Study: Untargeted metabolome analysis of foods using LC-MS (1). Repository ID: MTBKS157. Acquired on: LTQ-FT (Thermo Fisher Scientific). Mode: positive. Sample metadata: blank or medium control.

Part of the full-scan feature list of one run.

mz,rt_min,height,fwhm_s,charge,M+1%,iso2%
424.967,59.15,3.1e3,13,-,-,-
789.199,59.19,4.9e3,19,-,-,-
394.610,59.22,3.0e3,25,-,-,-
690.563,59.26,6.3e3,25,-,-,-
394.618,59.29,3.5e3,41,-,-,-
613.842,59.33,6.5e3,27,-,-,-
789.212,59.33,4.8e3,41,-,-,-
552.460,59.33,4.4e3,27,-,-,-
199.988,59.46,5.8e3,10,-,-,-
360.238,59.46,3.0e3,52,-,-,-
227.983,59.46,2.9e3,14,-,-,-
690.590,59.49,4.5e3,14,-,-,-
199.987,59.49,3.0e3,12,-,-,-
613.848,59.53,6.6e3,14,-,-,-
690.575,59.56,6.8e3,27,-,-,-
424.975,59.56,3.9e3,35,-,-,-
460.390,59.60,3.1e3,12,-,-,-
613.866,59.63,5.8e3,24,-,-,-
690.599,59.63,5.5e3,24,-,-,-
789.254,59.63,4.5e3,18,-,-,-
552.483,59.63,3.9e3,12,-,-,-
394.634,59.63,3.4e3,29,-,-,-
424.990,59.63,2.9e3,26,-,-,-
325.210,59.67,3.0e3,35,-,-,-
690.586,59.70,6.8e3,14,-,-,-
613.858,59.70,6.6e3,12,-,-,-
789.239,59.70,5.3e3,12,-,-,-
552.474,59.70,4.7e3,18,-,-,-
249.206,59.70,4.1e3,151,-,-,-
394.627,59.70,4.0e3,18,-,-,-
424.982,59.70,3.7e3,14,-,-,-
460.396,59.70,3.1e3,16,-,-,-
1381.116,59.73,3.6e3,20,-,-,-
392.227,59.80,2.9e3,35,-,-,-
552.465,59.83,4.7e3,43,-,-,-
394.621,59.87,3.4e3,15,-,-,-
613.836,59.91,5.1e3,17,-,-,-
789.206,59.91,4.8e3,15,-,-,-
424.959,60.01,3.2e3,40,-,-,-
690.537,60.08,5.7e3,18,-,-,-
613.815,60.08,4.9e3,18,-,-,-
306.191,60.08,3.1e3,29,-,-,-
789.196,60.15,4.6e3,22,-,-,-
789.165,60.18,4.8e3,14,-,-,-
552.428,60.18,4.3e3,22,-,-,-
199.987,60.18,3.8e3,14,-,-,-
394.594,60.18,3.4e3,23,-,-,-
227.983,60.21,3.5e3,25,-,-,-
789.207,60.24,5.1e3,16,-,-,-
552.448,60.24,4.3e3,37,-,-,-
394.610,60.24,3.9e3,16,-,-,-
199.988,60.31,5.2e3,20,-,-,-
789.184,60.35,5.3e3,65,-,-,-
394.603,60.35,4.1e3,13,-,-,-
920.716,60.38,3.0e3,17,-,-,-
552.438,60.44,4.5e3,15,-,-,-
1381.036,60.47,3.8e3,27,-,-,-
325.210,60.47,3.0e3,36,-,-,-
424.952,60.50,3.4e3,47,-,-,-
394.598,60.50,3.4e3,17,-,-,-
1381.098,60.54,3.6e3,10,-,-,-
690.574,60.57,6.1e3,11,-,-,-
613.847,60.57,6.0e3,11,-,-,-
552.462,60.57,3.5e3,15,-,-,-
613.825,60.66,6.2e3,33,-,-,-
392.227,60.69,3.2e3,58,-,-,-
690.523,60.73,5.6e3,12,-,-,-
613.803,60.73,5.2e3,8,-,-,-
552.422,60.73,3.5e3,10,-,-,-
394.590,60.73,3.0e3,10,-,-,-
552.431,60.76,3.1e3,23,-,-,-
360.238,60.83,3.4e3,65,-,-,-
613.795,60.83,3.2e3,12,-,-,-
198.185,60.86,3.4e3,97,-,-,-
552.448,60.89,4.2e3,12,-,-,-
1381.054,60.89,3.0e3,18,-,-,-
613.834,61.09,6.4e3,8,-,-,-
424.966,61.09,3.2e3,10,-,-,-
396.259,61.09,2.9e3,16,-,-,-
690.526,61.12,6.3e3,10,-,-,-
613.801,61.12,6.2e3,10,-,-,-
613.817,61.15,6.4e3,12,-,-,-
552.437,61.15,4.7e3,12,-,-,-
424.953,61.15,3.5e3,10,-,-,-
690.544,61.19,6.2e3,12,-,-,-
789.188,61.19,4.8e3,14,-,-,-
394.611,61.19,3.4e3,42,-,-,-
357.245,61.22,2.9e3,79,-,-,-
690.562,61.28,6.1e3,26,-,-,-
613.857,61.32,5.8e3,12,-,-,-
360.238,61.35,3.6e3,24,-,-,-
364.269,61.35,3.0e3,37,-,-,-
613.845,61.38,6.6e3,20,-,-,-
789.220,61.38,5.1e3,14,-,-,-
1381.081,61.38,3.6e3,20,-,-,-
440.267,61.38,3.3e3,104,-,-,-
690.569,61.42,6.7e3,12,-,-,-
552.460,61.42,4.2e3,24,-,-,-
392.227,61.45,2.9e3,24,-,-,-
266.232,61.49,3.1e3,89,-,-,-
